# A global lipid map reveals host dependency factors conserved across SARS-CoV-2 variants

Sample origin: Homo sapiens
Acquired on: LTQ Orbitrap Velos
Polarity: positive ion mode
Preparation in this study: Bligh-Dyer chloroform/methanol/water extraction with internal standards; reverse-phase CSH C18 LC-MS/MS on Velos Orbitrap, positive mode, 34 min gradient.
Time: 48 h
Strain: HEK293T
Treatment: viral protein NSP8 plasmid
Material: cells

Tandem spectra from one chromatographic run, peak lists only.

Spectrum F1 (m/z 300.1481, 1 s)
(97.0739, 9%)
(99.0381, 16%)
(109.0425, 7%)
(186.8719, 3%)
(207.2094, 14%)
(225.9707, 13%)
(236.0444, 10%)
(242.1322, 21%)
(264.2052, 16%)
(269.2956, 9%)
(273.1720, 15%)
(283.1570, 100%)
(283.7803, 5%)

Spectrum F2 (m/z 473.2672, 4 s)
(142.9417, 36%)
(157.1002, 7%)
(206.8469, 42%)
(215.0375, 9%)
(237.0857, 12%)
(279.3424, 3%)
(308.1075, 6%)
(311.9922, 26%)
(314.9895, 6%)
(333.1027, 74%)
(339.7056, 6%)
(353.1506, 32%)
(375.0883, 94%)
(385.2862, 88%)
(386.2177, 18%)
(390.8653, 100%)
(399.2480, 12%)
(415.1024, 20%)
(415.9714, 5%)
(428.9315, 12%)
(438.0482, 50%)
(441.1259, 21%)
(454.0798, 7%)
(455.1554, 59%)
(455.9560, 7%)
(457.5439, 13%)

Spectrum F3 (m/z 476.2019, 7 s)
(221.1302, 13%)
(294.9820, 7%)
(367.9716, 4%)
(369.0976, 50%)
(379.2045, 2%)
(393.9438, 3%)
(417.2985, 3%)
(419.0026, 2%)
(443.1566, 8%)
(456.2760, 5%)
(457.3828, 9%)
(458.5506, 20%)
(459.2200, 100%)

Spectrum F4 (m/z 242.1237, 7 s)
(86.1066, 25%)
(95.0951, 2%)
(134.0570, 5%)
(138.9024, 9%)
(141.9977, 42%)
(196.1952, 3%)
(207.0731, 100%)
(214.1766, 18%)
(224.1262, 73%)
(225.1967, 53%)

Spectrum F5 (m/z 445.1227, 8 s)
(123.0872, 3%)
(253.0606, 2%)
(303.0448, 4%)
(341.0309, 12%)
(362.9913, 12%)
(385.0055, 3%)
(427.2822, 8%)
(428.9516, 100%)
(429.7181, 5%)

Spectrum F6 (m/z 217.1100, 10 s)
(111.0393, 3%)
(117.1183, 2%)
(133.0097, 12%)
(155.0696, 54%)
(158.0336, 5%)
(159.1899, 8%)
(173.1053, 70%)
(199.0501, 100%)

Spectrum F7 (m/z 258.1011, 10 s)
(114.1512, 2%)
(119.1549, 1%)
(125.1096, 2%)
(168.9315, 2%)
(194.2002, 2%)
(201.2113, 2%)
(218.2324, 2%)
(221.0289, 2%)
(258.0976, 100%)

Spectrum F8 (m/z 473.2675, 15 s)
(155.0650, 18%)
(211.0122, 10%)
(224.0676, 19%)
(268.0652, 11%)
(269.2148, 23%)
(281.0644, 5%)
(328.8501, 5%)
(345.0687, 3%)
(357.2618, 36%)
(358.2495, 10%)
(366.9493, 12%)
(385.3459, 16%)
(387.7530, 8%)
(388.8162, 5%)
(391.0807, 100%)
(413.1847, 17%)
(415.2169, 12%)
(428.8441, 10%)
(455.3218, 46%)
(456.3486, 41%)

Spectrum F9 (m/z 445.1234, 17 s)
(302.9814, 2%)
(329.1057, 2%)
(341.1392, 11%)
(362.9646, 12%)
(412.2992, 3%)
(427.1876, 3%)
(428.4688, 15%)
(429.0992, 100%)
(436.8093, 4%)

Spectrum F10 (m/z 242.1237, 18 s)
(137.1119, 4%)
(142.0576, 24%)
(167.0774, 8%)
(183.0982, 23%)
(186.1458, 9%)
(207.1723, 8%)
(224.2782, 39%)
(225.0868, 100%)
(233.2464, 35%)

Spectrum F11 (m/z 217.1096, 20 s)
(95.1098, 11%)
(129.0312, 10%)
(135.1094, 6%)
(143.1727, 7%)
(155.1450, 65%)
(173.1301, 51%)
(199.2031, 100%)

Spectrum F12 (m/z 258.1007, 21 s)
(130.9009, 2%)
(131.0229, 2%)
(134.1165, 2%)
(140.9749, 2%)
(181.8726, 2%)
(204.0501, 2%)
(204.8887, 2%)
(218.2511, 2%)
(237.0018, 2%)
(258.0975, 100%)

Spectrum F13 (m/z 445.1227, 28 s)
(127.1016, 2%)
(341.1342, 14%)
(362.9349, 21%)
(385.1014, 3%)
(387.0696, 5%)
(409.4206, 3%)
(417.4514, 2%)
(426.3290, 4%)
(427.7953, 12%)
(429.0469, 100%)
(429.8352, 3%)

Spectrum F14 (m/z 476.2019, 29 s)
(221.2322, 9%)
(244.0746, 3%)
(295.1114, 13%)
(366.9121, 2%)
(369.0285, 38%)
(388.1655, 3%)
(395.0130, 2%)
(416.1609, 4%)
(443.0588, 5%)
(457.5353, 7%)
(459.0373, 100%)
(459.6512, 2%)

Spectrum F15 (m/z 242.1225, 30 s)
(81.0187, 20%)
(84.0613, 5%)
(142.0559, 46%)
(196.1916, 17%)
(201.0710, 15%)
(206.0066, 23%)
(207.1291, 54%)
(223.1566, 22%)
(225.2249, 100%)

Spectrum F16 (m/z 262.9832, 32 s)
(105.0333, 100%)
(122.0306, 5%)
(163.1558, 26%)
(165.1523, 37%)
(201.9949, 42%)
(234.0117, 26%)
(237.0321, 6%)
(244.9880, 91%)
(246.0758, 79%)

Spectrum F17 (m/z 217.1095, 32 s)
(111.1502, 7%)
(125.0843, 17%)
(129.0034, 14%)
(155.0842, 69%)
(158.0867, 6%)
(173.0979, 100%)
(175.1712, 12%)
(199.0949, 85%)

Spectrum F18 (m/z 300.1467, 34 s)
(130.1117, 3%)
(137.1571, 9%)
(139.1798, 10%)
(230.1367, 7%)
(240.0908, 17%)
(242.2372, 10%)
(258.2874, 6%)
(282.2714, 24%)
(283.2499, 100%)

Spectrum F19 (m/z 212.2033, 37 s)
(72.0724, 100%)
(86.1099, 98%)
(136.1581, 71%)
(138.1502, 13%)
(139.8768, 7%)
(152.1584, 56%)
(154.1809, 14%)
(166.1321, 54%)
(178.1785, 33%)
(180.2021, 13%)
(181.0263, 6%)
(195.1969, 60%)

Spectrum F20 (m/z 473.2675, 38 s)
(160.9870, 29%)
(199.0955, 18%)
(273.0668, 91%)
(303.2771, 12%)
(327.0834, 17%)
(379.1357, 72%)
(385.0836, 21%)
(387.8869, 5%)
(390.7440, 19%)
(399.1856, 56%)
(410.3620, 38%)
(413.2041, 100%)
(415.1147, 57%)
(433.0547, 67%)
(441.3447, 21%)
(455.3529, 16%)
(456.3397, 93%)
(459.1555, 57%)

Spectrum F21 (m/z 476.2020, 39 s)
(221.1278, 17%)
(295.1283, 9%)
(369.0924, 26%)
(443.2103, 14%)
(457.1003, 3%)
(459.0272, 100%)
(459.7057, 8%)

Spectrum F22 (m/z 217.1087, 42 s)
(89.0660, 5%)
(93.1225, 5%)
(111.0494, 5%)
(155.1397, 46%)
(156.0870, 5%)
(158.0465, 12%)
(173.1373, 72%)
(199.1659, 100%)

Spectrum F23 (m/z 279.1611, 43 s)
(119.0461, 5%)
(124.8529, 10%)
(149.1067, 42%)
(159.1810, 6%)
(195.8283, 12%)
(196.9666, 7%)
(203.9185, 21%)
(205.1411, 100%)
(220.9795, 20%)
(235.0727, 8%)
(261.3211, 32%)

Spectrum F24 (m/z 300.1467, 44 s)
(111.0672, 8%)
(116.8615, 17%)
(142.0556, 4%)
(168.9792, 5%)
(183.1922, 4%)
(188.0500, 20%)
(237.1631, 4%)
(238.2980, 7%)
(244.1367, 6%)
(258.2369, 6%)
(268.1172, 88%)
(282.2662, 100%)
(283.1944, 64%)

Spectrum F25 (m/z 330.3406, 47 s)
(102.8963, 1%)
(104.9930, 2%)
(117.0732, 1%)
(133.1473, 1%)
(145.1053, 1%)
(183.1461, 1%)
(195.0882, 1%)
(255.1910, 1%)
(298.2170, 1%)
(309.1059, 1%)
(323.9830, 1%)
(330.3386, 100%)

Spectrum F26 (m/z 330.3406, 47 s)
(119.0055, 8%)
(130.0901, 14%)
(143.1864, 10%)
(152.0813, 20%)
(155.1653, 18%)
(182.1913, 11%)
(198.0167, 27%)
(203.2402, 14%)
(210.1284, 10%)
(218.1182, 36%)
(220.2426, 100%)
(239.0997, 7%)
(249.1782, 20%)
(251.1209, 12%)
(253.1019, 86%)
(256.3115, 59%)
(263.0477, 4%)
(267.0383, 4%)
(273.0728, 30%)
(294.1894, 4%)
(295.0532, 11%)
(313.2740, 83%)

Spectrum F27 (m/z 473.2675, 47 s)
(102.1265, 9%)
(123.1086, 4%)
(135.9641, 8%)
(141.0685, 6%)
(183.1542, 11%)
(209.1638, 13%)
(211.2023, 8%)
(257.2040, 23%)
(259.2843, 18%)
(281.1984, 13%)
(284.9499, 44%)
(292.1739, 12%)
(311.1956, 8%)
(314.9539, 48%)
(328.3357, 16%)
(334.2327, 14%)
(337.0314, 27%)
(339.0063, 11%)
(343.2590, 24%)
(344.8850, 8%)
(372.0318, 64%)
(388.0930, 24%)
(389.3754, 19%)
(391.1281, 32%)
(399.2592, 6%)
(413.1693, 100%)
(415.1750, 93%)
(437.2923, 16%)
(445.4245, 24%)
(455.1963, 45%)
(457.4870, 14%)

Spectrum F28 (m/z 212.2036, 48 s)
(72.0660, 54%)
(86.0956, 39%)
(136.0901, 100%)
(141.0639, 5%)
(150.1581, 3%)
(152.1542, 33%)
(179.0984, 34%)
(195.0783, 25%)

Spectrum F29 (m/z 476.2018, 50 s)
(221.0961, 11%)
(295.1003, 5%)
(360.8345, 2%)
(369.0879, 50%)
(416.0782, 4%)
(441.3628, 4%)
(443.0729, 14%)
(457.7162, 10%)
(459.0112, 100%)

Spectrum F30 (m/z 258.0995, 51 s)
(95.0587, 2%)
(156.8866, 2%)
(184.2386, 2%)
(196.0153, 2%)
(216.9432, 2%)
(225.0749, 2%)
(241.1731, 2%)
(243.8439, 2%)
(258.0973, 100%)
